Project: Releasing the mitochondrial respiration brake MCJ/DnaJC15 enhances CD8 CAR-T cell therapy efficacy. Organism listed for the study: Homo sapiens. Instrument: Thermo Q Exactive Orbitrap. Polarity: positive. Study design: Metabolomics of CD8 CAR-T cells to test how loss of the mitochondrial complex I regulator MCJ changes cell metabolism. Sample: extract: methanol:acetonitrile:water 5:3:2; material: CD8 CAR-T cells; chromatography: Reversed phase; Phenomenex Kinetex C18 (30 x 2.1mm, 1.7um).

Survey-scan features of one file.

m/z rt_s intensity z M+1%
384.764 9 1.2e6 - -
460.782 9 1.2e6 - -
324.808 9 1.2e6 - -
380.769 9 1.1e6 - -
224.886 9 1.1e6 - -
394.792 9 1.0e6 - -
334.837 9 1.0e6 - -
518.741 9 1.0e6 - -
466.974 9 9.7e5 - -
222.868 9 9.5e5 - -
322.811 9 9.1e5 - -
448.757 9 8.8e5 - -
452.751 9 8.8e5 - -
508.712 9 8.5e5 - -
510.709 9 8.4e5 - -
526.930 9 6.8e5 - -
268.846 9 6.8e5 - -
576.700 9 6.6e5 - -
500.680 9 6.5e5 - -
524.933 9 6.5e5 - -
210.888 9 6.3e5 - -
584.889 9 6.3e5 - -
498.684 9 6.3e5 - -
468.971 9 6.3e5 - -
568.668 9 5.9e5 - -
520.738 9 5.8e5 - -
326.805 9 5.8e5 - -
272.795 9 5.8e5 - -
224.865 9 5.7e5 - -
411.012 9 5.6e5 - -
578.697 9 5.3e5 - -
516.744 9 5.3e5 - -
566.671 9 5.3e5 - -
438.728 9 5.2e5 - -
406.793 9 5.1e5 - -
357.003 9 5.1e5 - -
408.790 9 5.1e5 - -
506.716 9 5.0e5 - -
362.785 9 5.0e5 - -
466.749 9 4.7e5 - -
360.788 9 4.6e5 - -
642.847 9 4.5e5 - -
464.752 9 4.4e5 - -
636.656 9 4.2e5 - -
700.805 9 4.0e5 - -
270.798 9 4.0e5 - -
444.719 9 3.9e5 - -
408.770 9 3.8e5 - -
634.658 9 3.7e5 - -
278.051 9 3.5e5 - -
594.917 9 3.5e5 - -
524.707 9 3.4e5 - -
386.760 9 3.1e5 - -
586.886 9 3.1e5 - -
652.876 9 3.1e5 - -
282.824 9 3.0e5 - -
416.958 9 3.0e5 - -
336.834 9 3.0e5 - -
104.992 9 2.9e5 - -
560.636 9 2.8e5 - -
478.701 9 2.7e5 - -
318.803 9 2.7e5 - -
640.851 9 2.6e5 - -
413.266 9 2.6e5 - -
212.839 9 2.6e5 - -
354.780 9 2.6e5 - -
512.706 9 2.5e5 - -
532.875 9 2.4e5 - -
298.818 9 2.3e5 - -
261.088 10 1.7e8 1 8
203.052 10 3.5e7 1 6
164.930 10 2.1e7 - -
104.107 10 1.8e7 1 4
341.028 10 7.9e6 1 9
191.040 10 4.0e6 1 5
256.821 10 3.9e6 - -
222.889 10 3.3e6 - -
254.824 10 3.1e6 - -
196.865 10 2.4e6 - -
198.862 10 2.3e6 - -
516.901 10 1.9e6 - -
258.818 10 1.7e6 - -
302.114 10 1.5e6 1 11
138.906 10 1.2e6 - -
205.068 10 1.1e6 - -
440.725 10 1.0e6 - -
244.079 10 9.0e5 - -
442.722 10 8.7e5 - -
200.859 10 7.8e5 - -
140.903 10 7.7e5 - -
185.115 10 7.6e5 - -
225.034 10 6.7e5 - -
140.082 10 6.1e5 - -
582.892 10 4.7e5 - -
342.800 10 4.2e5 - -
164.029 10 4.2e5 - -
98.919 10 4.1e5 - -
692.774 10 4.0e5 - -
474.917 10 4.0e5 - -
238.863 10 3.9e5 - -
